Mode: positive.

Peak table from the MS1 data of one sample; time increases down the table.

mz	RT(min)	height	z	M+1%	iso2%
495.435	16.52	1.6e1	-	-	-
582.551	16.52	6.5e1	-	-	-
619.551	16.52	4.9e1	-	-	-
579.519	16.52	4.8e1	-	-	-
663.610	16.52	4.2e1	-	-	-
103.960	16.52	3.0e1	-	-	-
105.958	16.52	1.5e1	-	-	-
576.506	16.53	6.1e1	-	-	-
607.552	16.53	5.3e1	-	-	-
601.490	16.53	4.2e1	-	-	-
523.457	16.53	2.3e1	-	-	-
427.277	16.53	1.9e1	-	-	-
724.624	16.53	1.6e1	-	-	-
590.520	16.54	8.1e1	-	-	-
582.539	16.54	6.4e1	-	-	-
676.611	16.54	6.3e1	-	-	-
644.552	16.54	5.6e1	-	-	-
616.518	16.54	4.4e1	-	-	-
102.131	16.54	2.7e1	-	-	-
634.577	16.55	6.9e1	-	-	-
647.561	16.55	4.5e1	-	-	-
688.597	16.55	4.0e1	-	-	-
631.536	16.55	3.7e1	-	-	-
498.471	16.55	3.1e1	-	-	-
626.498	16.55	2.9e1	-	-	-
505.415	16.55	1.7e1	-	-	-
510.470	16.56	4.6e1	-	-	-
265.955	16.56	4.4e1	-	-	-
565.504	16.56	4.2e1	-	-	-
536.474	16.57	6.1e1	1	48	-
593.532	16.57	5.6e1	-	-	-
652.602	16.57	5.2e1	-	-	-
215.124	16.57	3.5e1	-	-	-
689.621	16.57	2.4e1	-	-	-
683.569	16.57	2.2e1	-	-	-
571.430	16.57	2.1e1	-	-	-
728.614	16.57	2.1e1	-	-	-
585.558	16.57	1.7e1	-	-	-
786.653	16.57	1.6e1	-	-	-
574.489	16.57	4.9e1	-	-	-
